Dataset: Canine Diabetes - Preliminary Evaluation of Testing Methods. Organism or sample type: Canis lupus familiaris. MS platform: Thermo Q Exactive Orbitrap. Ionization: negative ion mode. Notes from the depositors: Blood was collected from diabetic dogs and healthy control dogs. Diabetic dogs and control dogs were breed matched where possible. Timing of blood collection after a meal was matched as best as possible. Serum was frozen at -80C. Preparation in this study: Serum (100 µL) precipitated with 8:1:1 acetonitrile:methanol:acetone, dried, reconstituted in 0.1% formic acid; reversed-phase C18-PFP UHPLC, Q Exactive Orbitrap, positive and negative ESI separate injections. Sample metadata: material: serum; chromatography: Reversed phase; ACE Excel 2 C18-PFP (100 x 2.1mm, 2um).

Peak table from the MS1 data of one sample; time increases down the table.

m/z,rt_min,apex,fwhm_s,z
322.0243,8.28,1.5e5,3,-
250.0253,8.28,1.1e5,3,-
328.0413,8.28,8.5e4,3,-
203.0827,8.29,4.9e4,4,-
255.0870,8.29,3.3e4,4,-
320.8862,8.31,4.6e4,105,-
257.1031,8.31,3.5e4,4,-
288.0990,8.32,2.0e5,3,-
318.1379,8.32,7.2e4,5,-
151.0400,8.32,5.4e4,3,-
190.0513,8.32,2.8e4,4,-
247.1186,8.34,1.6e5,4,1
202.1085,8.34,1.2e5,4,-
245.0123,8.35,1.3e5,4,-
213.9638,8.35,1.2e5,5,-
242.0129,8.35,5.5e4,4,-
378.9183,8.35,4.0e4,14,-
308.1173,8.37,3.3e5,4,-
184.0978,8.37,1.0e5,3,-
231.0772,8.37,3.5e4,3,-
137.0244,8.38,3.8e4,5,-
292.1224,8.40,5.5e4,3,-
186.0773,8.40,3.8e4,8,-
236.0928,8.41,1.9e5,4,-
203.0827,8.41,1.4e5,4,-
176.0717,8.41,7.9e4,4,-
185.0819,8.41,4.7e4,6,-
226.9277,8.41,4.3e4,102,-
132.0819,8.41,4.2e4,4,-
202.1085,8.42,2.0e5,4,-
217.1080,8.42,1.8e5,4,-
129.9758,8.42,9.7e4,16,-
164.0718,8.42,9.4e4,4,-
302.1146,8.44,2.3e5,4,-
243.9743,8.44,1.1e5,4,-
197.9632,8.44,6.5e4,16,-
187.0975,8.44,5.3e4,10,-
365.1374,8.44,3.4e4,4,-
334.0278,8.45,2.2e5,4,-
262.0284,8.45,1.5e5,4,-
340.0446,8.45,1.1e5,4,-
195.0660,8.45,9.5e4,4,-
220.0648,8.45,7.8e4,4,1
737.3292,8.45,6.0e4,4,-
402.0153,8.45,5.2e4,4,-
279.0177,8.45,4.7e4,4,-
230.0126,8.47,3.9e4,3,-
268.0650,8.48,1.2e5,3,-
186.1136,8.48,9.5e4,3,-
273.0983,8.48,3.0e4,3,-
361.2232,8.50,1.3e5,5,1
481.2653,8.50,4.0e4,4,-
471.2369,8.50,3.8e4,5,-
316.0349,8.51,4.4e5,3,-
164.8361,8.51,4.0e5,3,-
114.0195,8.51,3.9e5,3,-
322.0518,8.51,3.6e5,3,1
290.0412,8.51,3.2e5,3,-
170.8710,8.51,1.6e5,5,-
384.0227,8.51,1.6e5,3,-
257.9342,8.51,1.3e5,3,-
172.8680,8.51,1.1e5,5,-
292.0379,8.51,1.1e5,3,-
362.0406,8.51,1.0e5,3,-
71.0131,8.51,9.6e4,3,-
126.8811,8.51,8.9e4,5,-
158.8468,8.51,7.0e4,3,-
241.9616,8.51,6.8e4,3,-
170.8334,8.51,6.2e4,3,-
312.0237,8.51,5.9e4,3,-
128.8781,8.51,5.8e4,5,-
344.0591,8.51,5.5e4,3,-
390.0390,8.51,5.0e4,3,-
168.8363,8.51,4.9e4,3,-
172.8305,8.51,4.2e4,3,-
166.8332,8.51,3.5e4,3,-
452.0098,8.51,3.2e4,3,-
184.0979,8.53,2.1e5,3,-
203.0020,8.53,2.0e5,4,1
157.0871,8.53,4.5e4,4,-
212.0024,8.54,1.6e5,5,1
119.9470,8.54,1.1e5,23,-
146.9661,8.54,5.9e4,23,-
167.0351,8.54,4.0e4,4,-
121.9442,8.54,3.2e4,23,-
257.0132,8.54,3.0e4,4,-
151.0401,8.55,4.1e5,3,-
195.0638,8.55,3.3e5,3,-
257.0343,8.55,9.0e4,4,-
263.0511,8.55,5.1e4,4,-
318.1017,8.55,5.0e4,3,-
344.8934,8.58,1.1e5,5,-
375.1116,8.60,2.2e5,4,1
232.0284,8.60,9.1e4,4,-
190.0510,8.60,5.7e4,4,-
317.1244,8.60,5.3e4,3,-
283.1184,8.60,2.9e4,5,-
92.0250,8.61,1.0e5,62,-
79.9552,8.61,4.9e4,6,-
317.1607,8.61,3.0e4,6,-
469.1711,8.61,3.0e4,3,-
347.1345,8.63,2.3e5,3,-
164.9570,8.63,1.2e5,141,-
228.9937,8.64,6.4e4,24,-
215.0919,8.64,4.1e4,8,-
375.1304,8.64,3.8e4,3,-
244.9656,8.65,3.2e5,5,1
322.9816,8.65,3.1e5,5,1
79.9565,8.65,2.5e5,4,-
271.9846,8.65,1.5e5,6,1
384.9527,8.65,1.2e5,4,1
332.9371,8.65,7.5e4,4,-
306.9365,8.65,5.0e4,5,-
375.0210,8.65,4.7e4,3,-
390.9690,8.65,3.8e4,4,-
186.7362,8.65,3.7e4,4,-
420.0791,8.65,3.6e4,3,-
229.1084,8.65,3.2e4,6,-
374.9234,8.65,3.0e4,3,-
298.9842,8.65,2.9e4,4,-
260.0538,8.67,4.9e4,3,-
213.0766,8.68,3.1e4,6,-
176.9521,8.70,4.1e4,138,-
241.1081,8.70,3.6e4,5,-
346.0962,8.70,3.3e4,5,-
160.9762,8.70,2.8e4,138,-
166.9243,8.71,1.7e5,140,-
145.0869,8.71,6.5e4,9,-
429.2102,8.71,4.5e4,4,-
179.0348,8.71,3.1e4,6,-
248.0960,8.72,1.5e5,4,-
217.1081,8.72,1.1e5,3,-
223.0142,8.72,7.7e4,3,-
147.0452,8.72,7.3e4,3,-
261.1341,8.72,7.1e4,3,-
190.0510,8.72,7.0e4,3,1
172.0404,8.72,4.8e4,3,-
257.1031,8.72,3.8e4,4,-
239.0915,8.72,3.8e4,3,-
146.0249,8.72,3.7e4,3,-
428.0919,8.72,3.2e4,3,-
119.0501,8.72,3.0e4,3,-
233.0430,8.74,2.9e5,3,1
295.0135,8.74,7.5e4,3,-
157.0871,8.74,5.9e4,18,-
269.0100,8.75,2.1e5,4,1
96.9597,8.75,8.9e4,9,-
127.0765,8.75,7.3e4,5,-
186.1135,8.75,7.1e4,3,-
239.0537,8.75,6.7e4,6,-
330.9805,8.75,5.0e4,3,-
481.2651,8.75,4.7e4,7,-
258.9812,8.75,4.7e4,3,-
375.1293,8.75,3.1e4,6,-
336.9974,8.75,2.8e4,4,-
130.9657,8.75,2.8e4,87,-
274.0696,8.77,3.0e5,3,-
514.2841,8.77,1.3e5,3,1
178.9489,8.77,1.1e5,141,-
185.0721,8.77,6.6e4,4,-
530.2787,8.77,4.6e4,4,1
212.1022,8.77,3.0e4,3,-
279.0446,8.78,6.2e4,4,-
151.0396,8.80,1.4e5,5,-
298.9841,8.80,4.9e4,4,-
154.8987,8.81,4.8e4,104,-
347.1345,8.81,4.1e4,8,-
158.9786,8.83,1.8e5,141,-
232.9146,8.83,9.0e4,105,-
98.0245,8.83,7.9e4,9,-
305.1606,8.83,4.7e4,3,-
192.0666,8.84,1.3e5,4,1
230.9559,8.84,3.8e4,52,-
207.0121,8.86,1.3e5,4,1
200.1291,8.86,1.2e5,4,-
217.0176,8.86,4.7e4,5,-
299.0648,8.87,2.5e5,4,-
135.0453,8.87,8.1e4,4,-
201.1133,8.87,7.9e4,4,-
259.1186,8.87,4.7e4,4,-
227.0910,8.87,2.9e4,4,-
261.1342,8.89,3.6e5,3,-
159.1026,8.89,2.0e5,3,-
282.9909,8.89,1.5e5,3,-
280.9931,8.89,1.5e5,3,-
93.0074,8.89,7.5e4,236,-
121.9442,8.89,3.6e4,68,-
236.0928,8.90,2.9e5,3,-
92.0067,8.90,1.9e5,101,-
153.0193,8.90,8.0e4,7,-
170.9443,8.90,7.6e4,78,-
162.0196,8.90,3.7e4,3,-
304.9139,8.91,1.3e5,105,-
310.9309,8.91,1.2e5,105,-
218.0822,8.91,5.4e4,3,-
317.1610,8.91,4.6e4,6,-
159.0664,8.93,2.6e5,4,-
115.0764,8.93,2.4e5,4,-
332.1172,8.93,4.3e4,4,-
163.0401,8.93,4.0e4,4,-
